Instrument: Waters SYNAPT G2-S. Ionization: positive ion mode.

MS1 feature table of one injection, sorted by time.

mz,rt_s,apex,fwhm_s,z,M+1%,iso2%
115.9399,222,2.3e2,31,-,-,-
317.1915,222,1.6e2,36,-,-,-
159.1169,222,1.3e2,36,-,-,-
156.8898,227,9.3e2,249,-,-,-
209.9403,227,6.8e2,148,-,-,-
291.8589,227,5.0e2,107,-,-,-
223.0942,227,4.2e2,48,-,-,-
310.9384,227,3.0e2,28,-,-,-
288.8620,227,2.9e2,96,-,-,-
101.9573,227,2.2e2,61,-,-,-
157.8899,227,2.2e2,28,-,-,-
292.8557,227,2.0e2,36,-,-,-
311.8356,227,1.9e2,59,-,-,-
303.8803,227,1.4e2,28,-,-,-
213.1587,230,7.3e2,28,-,-,-
220.1116,230,6.0e2,41,-,-,-
140.9941,230,4.1e2,107,-,-,-
241.8832,230,4.1e2,204,-,-,-
128.9712,230,3.1e2,140,-,-,-
143.9807,230,2.8e2,199,-,-,-
193.9472,230,2.5e2,71,-,-,-
234.8663,230,2.3e2,36,-,-,-
221.1133,230,2.0e2,40,-,-,-
429.2402,230,1.8e2,36,-,-,-
141.0716,230,1.7e2,71,-,-,-
375.8470,230,1.6e2,49,-,-,-
104.0086,230,1.2e2,41,-,-,-
257.1354,234,7.8e2,20,-,-,-
242.8907,234,5.7e2,84,-,-,-
138.9635,234,5.0e2,165,-,-,-
197.9064,234,3.3e2,31,-,-,-
193.9298,234,3.0e2,28,-,-,-
313.8831,234,2.8e2,44,-,-,-
213.1085,234,2.2e2,23,-,-,-
212.8811,234,2.2e2,36,-,-,-
425.8309,234,1.7e2,56,-,-,-
235.1291,234,1.1e2,28,-,-,-
191.9332,239,8.7e2,48,-,-,-
206.9475,239,3.6e2,120,-,-,-
249.1098,239,3.4e2,76,-,-,-
435.2549,239,3.3e2,16,-,-,-
248.9038,239,2.4e2,40,-,-,-
209.9485,239,2.2e2,31,-,-,-
219.8984,239,1.8e2,68,-,-,-
178.9088,239,1.7e2,28,-,-,-
215.0885,239,1.4e2,43,-,-,-
282.2214,242,2.9e2,163,-,-,-
142.9863,242,2.6e2,20,-,-,-
178.1226,242,2.5e2,117,-,-,-
132.9542,242,1.9e2,59,-,-,-
189.8663,242,1.5e2,41,-,-,-
783.2802,242,1.5e2,21,-,-,-
295.8725,242,1.4e2,41,-,-,-
237.9377,247,4.6e2,40,-,-,-
288.9186,247,4.5e2,128,-,-,-
130.0078,247,2.4e2,181,-,-,-
117.9347,250,1.6e3,241,-,-,-
411.7556,250,2.9e2,43,-,-,-
144.9819,250,2.7e2,100,-,-,-
339.8306,250,2.2e2,56,-,-,-
307.1493,250,2.1e2,28,-,-,-
138.9807,250,2.0e2,76,-,-,-
193.9383,250,1.9e2,40,-,-,-
178.0387,250,1.8e2,23,-,-,-
287.9179,255,4.0e2,152,-,-,-
119.9575,255,2.7e2,53,-,-,-
124.0867,255,2.3e2,239,-,-,-
192.9192,255,2.2e2,25,-,-,-
179.1060,255,1.7e2,68,-,-,-
307.9402,255,1.5e2,61,-,-,-
145.1058,255,1.2e2,59,-,-,-
179.9167,258,8.4e2,143,-,-,-
361.2200,258,3.1e2,28,-,-,-
169.9320,258,2.8e2,145,-,-,-
771.2828,258,2.7e2,87,-,-,-
247.8955,258,2.4e2,20,-,-,-
127.9730,258,2.2e2,64,-,-,-
344.0909,258,1.9e2,23,-,-,-
135.0442,258,1.8e2,25,-,-,-
121.9576,258,1.7e2,59,-,-,-
125.9713,258,1.3e2,56,-,-,-
141.9832,262,1.4e3,300,-,-,-
313.1609,262,1.2e3,20,-,-,-
286.0489,262,5.3e2,41,-,-,-
201.8648,262,2.3e2,87,-,-,-
235.1296,262,1.4e2,25,-,-,-
833.2493,262,1.3e2,20,-,-,-
141.9711,267,1.1e3,12,-,-,-
171.0993,267,5.9e2,23,-,-,-
326.9825,267,5.9e2,15,-,-,-
114.9657,267,5.7e2,25,-,-,-
116.9704,267,4.8e2,36,-,-,-
265.1380,267,3.0e2,40,-,-,-
124.9923,267,2.8e2,35,-,-,-
182.9609,267,2.3e2,87,-,-,-
105.9538,267,1.8e2,48,-,-,-
110.9751,267,1.8e2,76,-,-,-
154.9673,267,1.1e2,23,-,-,-
755.3633,270,7.7e2,20,-,-,-
755.1195,270,6.9e2,25,2,88,-
192.9296,270,5.2e2,28,-,-,-
174.1279,270,3.5e2,112,-,-,-
218.8674,270,3.4e2,25,-,-,-
119.0903,270,2.9e2,44,-,-,-
265.1412,270,2.5e2,33,-,-,-
389.8112,270,2.1e2,76,-,-,-
194.0053,270,1.6e2,28,-,-,-
230.1441,270,1.4e2,41,-,-,-
277.1009,275,7.1e2,23,-,-,-
157.0838,275,5.5e2,72,-,-,-
335.1799,275,4.8e2,31,-,-,-
219.9290,275,4.5e2,156,-,-,-
239.9565,275,2.9e2,36,-,-,-
230.8886,275,2.8e2,28,-,-,-
289.0575,275,2.5e2,25,-,-,-
267.9522,275,1.5e2,44,-,-,-
838.2236,275,1.3e2,40,-,-,-
142.9660,278,1.2e3,229,-,-,-
102.0130,278,7.3e2,236,-,-,-
214.9168,278,5.2e2,40,-,-,-
262.8553,278,3.8e2,72,-,-,-
280.0950,278,2.1e2,21,-,-,-
138.9716,278,1.8e2,53,-,-,-
184.8849,283,1.3e3,241,-,-,-
210.9385,283,4.3e2,20,-,-,-
310.9356,283,3.3e2,107,-,-,-
441.2986,283,2.2e2,28,-,-,-
199.9438,283,2.2e2,59,-,-,-
292.8604,283,2.1e2,87,-,-,-
210.1114,283,2.0e2,36,-,-,-
153.9318,283,1.1e2,33,-,-,-
131.9502,286,8.3e2,71,-,-,-
161.0957,286,5.3e2,56,-,-,-
215.8886,286,4.3e2,64,-,-,-
197.9089,286,3.3e2,33,-,-,-
201.9541,286,2.7e2,31,-,-,-
145.9564,286,1.8e2,43,-,-,-
301.8444,286,1.3e2,16,-,-,-
181.9324,290,1.8e3,232,-,-,-
103.9554,290,4.8e2,136,-,-,-
275.8899,290,4.5e2,28,-,-,-
282.2201,290,3.8e2,25,-,-,-
263.9028,290,2.9e2,115,-,-,-
234.8629,290,2.8e2,87,-,-,-
151.9482,290,2.4e2,40,-,-,-
357.8401,295,4.6e2,61,-,-,-
255.8777,295,4.4e2,135,-,-,-
145.9292,295,2.9e2,84,-,-,-
201.0735,295,2.1e2,91,-,-,-
213.1093,295,1.9e2,28,-,-,-
197.9276,295,1.3e2,36,-,-,-
290.8574,298,1.5e3,201,-,-,-
286.9203,298,1.3e3,209,1,29,-
227.8835,298,7.9e2,229,-,-,-
133.9115,298,4.0e2,92,-,-,-
177.1270,298,3.5e2,104,-,-,-
405.2435,298,3.4e2,51,-,-,-
136.9310,298,3.3e2,23,-,-,-
225.1105,298,2.9e2,71,-,-,-
285.8815,298,2.8e2,36,-,-,-
139.9632,298,2.1e2,23,-,-,-
190.9552,298,1.9e2,43,-,-,-
162.9372,298,1.7e2,23,-,-,-
146.9525,298,1.7e2,28,-,-,-
196.9118,303,9.6e2,91,-,-,-
279.8637,303,6.9e2,40,-,-,-
213.9220,303,6.8e2,156,-,-,-
335.1843,303,4.8e2,28,-,-,-
214.9189,303,4.6e2,40,-,-,-
296.9026,303,3.5e2,36,-,-,-
252.8959,303,2.9e2,56,-,-,-
251.1237,303,2.4e2,44,-,-,-
189.9453,303,2.0e2,36,-,-,-
116.9749,306,4.8e2,160,-,-,-
287.9151,306,4.3e2,36,-,-,-
168.9166,306,4.0e2,44,-,-,-
367.8272,306,3.9e2,56,-,-,-
185.8850,306,3.5e2,20,-,-,-
348.8853,306,2.3e2,40,-,-,-
113.9400,306,2.1e2,112,-,-,-
217.8920,306,1.6e2,28,-,-,-
158.0037,306,1.4e2,40,-,-,-
172.8611,306,1.4e2,25,-,-,-
114.9710,311,1.4e3,245,-,-,-
151.0086,311,1.2e3,15,-,-,-
149.9065,311,8.1e2,232,-,-,-
178.0352,311,4.1e2,25,-,-,-
206.9425,311,3.3e2,12,-,-,-
126.9600,311,2.2e2,64,-,-,-
110.9607,311,2.2e2,33,-,-,-
221.1616,311,1.9e2,69,-,-,-
210.1135,311,1.5e2,49,-,-,-
117.9594,314,1.1e3,240,-,-,-
250.9535,314,5.0e2,108,-,-,-
241.8862,314,4.0e2,23,-,-,-
220.9305,314,3.0e2,40,-,-,-
367.8210,314,2.7e2,23,-,-,-
226.9522,314,2.2e2,61,-,-,-
339.8294,314,1.9e2,69,-,-,-
105.9535,314,1.6e2,28,-,-,-
201.8655,314,1.6e2,28,-,-,-
191.9314,318,8.7e2,61,-,-,-
222.9590,318,7.4e2,92,-,-,-
270.9074,318,6.8e2,96,-,-,-
156.0418,318,5.8e2,36,-,-,-
217.8596,318,4.0e2,63,-,-,-
296.9067,318,3.3e2,68,-,-,-
275.8864,318,3.3e2,64,-,-,-
182.0575,318,2.9e2,49,-,-,-
313.8830,318,2.9e2,56,-,-,-
178.9084,318,2.7e2,61,-,-,-
258.8836,318,2.6e2,44,-,-,-
169.9156,318,1.9e2,16,-,-,-
297.8354,318,1.7e2,48,-,-,-
138.9898,322,9.7e2,89,-,-,-
248.9010,322,2.9e2,68,-,-,-
226.1589,322,1.8e2,56,-,-,-
149.0232,322,1.8e2,56,-,-,-
135.9446,322,1.7e2,40,-,-,-
192.9481,326,1.7e3,257,-,-,-
124.9559,326,6.2e2,104,-,-,-
237.9357,326,4.0e2,79,-,-,-
273.8888,326,3.4e2,107,-,-,-
243.8982,326,2.9e2,31,-,-,-
251.9057,326,2.7e2,59,-,-,-
209.9276,331,1.6e3,241,-,-,-
246.8935,331,5.3e2,84,-,-,-
187.1246,331,4.0e2,25,-,-,-
331.8838,331,3.9e2,51,-,-,-
219.9270,331,3.7e2,64,-,-,-
219.8965,331,3.3e2,64,-,-,-
206.9482,331,3.0e2,43,-,-,-
273.8546,331,2.9e2,64,-,-,-
291.8576,334,4.7e2,48,-,-,-
771.2796,334,3.8e2,21,-,-,-
262.8583,334,3.0e2,56,-,-,-
149.9267,334,2.7e2,80,-,-,-
201.9552,334,1.8e2,48,-,-,-
194.9274,334,1.8e2,61,-,-,-
172.9764,339,8.5e2,51,-,-,-
648.1745,339,6.9e2,23,-,-,-
647.6595,339,5.0e2,31,3,188,-
171.0994,339,2.7e2,20,-,-,-
653.1634,342,1.4e3,41,-,-,-
449.2713,342,3.3e2,36,-,-,-
720.3546,346,1.1e3,20,-,-,-
647.8313,346,1.0e3,31,-,-,-
790.1871,346,7.6e2,15,-,-,-
331.2078,346,6.3e2,25,-,-,-
789.9835,346,5.3e2,15,-,-,-
755.6281,346,4.3e2,40,-,-,-
237.9394,346,3.9e2,20,-,-,-
119.0891,346,3.6e2,20,-,-,-
411.7553,346,2.0e2,40,-,-,-
707.8595,350,1.7e3,13,-,-,-
199.1805,350,9.6e2,20,-,-,-
267.1192,350,4.5e2,20,-,-,-
159.9566,350,4.1e2,51,-,-,-
140.9949,350,3.4e2,40,-,-,-
391.2075,354,6.1e2,23,-,-,-
652.9944,354,4.6e2,25,3,75,-
414.2689,354,4.6e2,60,-,-,-
755.8700,359,1.5e3,21,-,-,-
233.1141,359,1.3e3,16,-,-,-
170.0963,359,1.3e3,117,-,-,-
715.5208,359,1.2e3,16,-,-,-
756.3625,359,1.2e3,21,-,-,-
124.9641,359,4.9e2,32,-,-,-
218.9275,391,1.2e3,53,-,-,-
167.9168,391,9.9e2,49,-,-,-
130.9664,396,1.0e3,53,-,-,-
191.9402,396,1.0e3,41,-,-,-
208.9430,396,9.5e2,49,-,-,-
779.6392,400,7.4e2,32,-,-,-
140.0680,403,1.7e3,120,-,-,-
847.9728,403,1.6e3,29,-,-,-
849.4126,403,1.4e3,20,-,-,-
833.5874,403,1.3e3,20,-,-,-
832.5861,403,1.2e3,24,-,-,-
848.2645,403,9.8e2,41,-,-,-
156.8897,408,8.6e2,66,-,-,-
849.7373,417,1.1e3,24,-,-,-
317.1712,417,7.5e2,49,-,-,-
811.5925,420,1.7e3,53,-,-,-
776.9653,420,1.2e3,29,-,-,-
158.9614,420,9.3e2,46,-,-,-
715.0310,425,1.1e3,61,-,-,-
781.5490,429,5.3e2,25,-,-,-
102.9544,432,6.2e2,58,-,-,-
182.0085,437,1.6e3,29,-,-,-
217.1042,441,1.5e3,82,-,-,-
750.5346,441,1.0e3,41,-,-,-
849.8312,441,6.2e2,20,-,-,-
506.3571,446,1.3e3,61,-,-,-
184.8856,446,1.2e3,92,-,-,-
279.0923,449,7.9e2,63,-,-,-
273.1670,449,5.4e2,34,-,-,-
117.9594,454,1.6e3,116,-,-,-
273.1452,454,1.5e3,33,-,-,-
715.1946,454,1.3e3,83,-,-,-
215.1243,454,1.3e3,24,-,-,-
653.3953,454,1.1e3,24,-,-,-
715.3618,454,1.1e3,66,-,-,-
279.1551,454,8.3e2,29,-,-,-
412.7748,458,9.5e2,73,-,-,-
565.0041,461,1.1e3,24,-,-,-
715.5328,461,8.2e2,53,-,-,-
584.0113,466,1.0e3,22,-,-,-
361.2329,466,9.0e2,26,-,-,-
215.8886,470,7.4e2,58,-,-,-
759.5674,475,1.8e3,70,-,-,-
711.4322,475,1.5e3,33,-,-,-
553.3529,478,1.3e3,29,-,-,-
618.3707,487,1.6e3,34,-,-,-
625.3755,487,1.6e3,24,-,-,-
640.3990,490,1.4e3,29,-,-,-
761.0809,607,1.5e3,16,-,-,-
829.3172,619,1.8e3,26,-,-,-
682.4289,619,1.6e3,41,-,-,-
788.9091,632,1.6e3,38,-,-,-
729.6545,639,1.7e3,21,-,-,-
692.4296,644,1.6e3,41,-,-,-
777.1064,648,1.6e3,29,-,-,-
687.4222,648,1.5e3,37,-,-,-
724.4402,656,1.5e3,37,-,-,-
714.0535,661,1.7e3,29,-,-,-
769.2949,661,1.7e3,25,-,-,-
718.4722,661,1.6e3,46,-,-,-
729.2734,661,1.6e3,32,-,-,-
731.9655,665,1.6e3,20,-,-,-
717.1248,665,1.4e3,41,-,-,-
753.2966,668,1.7e3,46,-,-,-
782.2939,668,1.7e3,44,-,-,-
751.8735,668,1.5e3,29,-,-,-
742.9706,668,1.1e3,53,-,-,-
777.9996,673,1.8e3,29,-,-,-
813.5093,673,1.4e3,29,-,-,-
743.6714,677,1.7e3,29,-,-,-
816.5085,677,1.6e3,22,-,-,-
788.7061,677,1.5e3,29,-,-,-
791.1095,677,1.3e3,37,-,-,-
279.0921,677,1.2e3,24,-,-,-
831.5462,677,1.1e3,37,-,-,-
798.5051,682,1.7e3,37,-,-,-
709.4552,682,1.6e3,24,-,-,-
173.0783,682,1.5e3,24,-,-,-
171.1484,682,1.3e3,20,-,-,-
705.8451,682,1.3e3,25,-,-,-
700.4298,682,1.1e3,42,-,-,-
813.5258,685,1.8e3,25,-,-,-
741.4803,685,1.7e3,37,-,-,-
705.4497,685,1.7e3,32,-,-,-
804.5085,685,1.6e3,29,-,-,-
724.4668,685,1.6e3,32,-,-,-
657.4125,685,1.4e3,24,-,-,-
772.1035,685,1.3e3,42,-,-,-
771.8969,685,1.2e3,25,-,-,-
769.4952,685,1.2e3,29,-,-,-
317.1199,685,1.1e3,73,-,-,-
742.4626,690,1.6e3,32,-,-,-
776.5020,690,1.5e3,54,-,-,-
716.4590,690,1.4e3,49,-,-,-
785.4891,690,1.3e3,32,-,-,-
817.5224,694,1.3e3,37,-,-,-
742.4715,710,1.1e3,21,-,-,-
774.5050,714,1.6e3,32,-,-,-
775.4879,714,1.6e3,37,-,-,-
842.5126,714,1.4e3,49,-,-,-
746.5644,714,1.3e3,32,-,-,-
827.5296,714,1.3e3,36,-,-,-
709.9428,714,9.4e2,37,-,-,-
273.1656,714,8.3e2,65,-,-,-
678.4302,714,8.1e2,24,-,-,-
834.6038,719,1.6e3,45,-,-,-
789.5058,719,1.5e3,33,-,-,-
695.4418,719,1.5e3,17,-,-,-
772.4979,719,1.5e3,33,-,-,-
796.5057,719,1.5e3,32,-,-,-
800.6061,719,1.4e3,33,-,-,-
806.5228,719,1.3e3,52,-,-,-
792.5036,719,1.2e3,37,-,-,-
123.0918,719,1.2e3,49,-,-,-
768.5822,719,1.2e3,25,-,-,-
778.4894,719,1.2e3,29,-,-,-
783.5152,719,8.1e2,49,-,-,-
684.4321,719,7.7e2,20,-,-,-
777.4820,719,7.2e2,29,-,-,-
741.4615,719,7.0e2,37,-,-,-
810.5385,722,1.7e3,37,1,45,-
732.4560,722,1.7e3,32,-,-,-
812.5235,722,1.4e3,29,-,-,-
702.4478,722,1.4e3,32,-,-,-
756.4862,722,1.3e3,29,-,-,-
791.4949,722,1.3e3,29,-,-,-
740.4782,722,1.2e3,20,-,-,-
746.4582,722,1.2e3,25,-,-,-
179.0631,722,1.1e3,74,-,-,-
698.4472,722,1.1e3,32,-,-,-
171.1490,722,9.5e2,82,-,-,-
823.5486,722,9.0e2,49,-,-,-
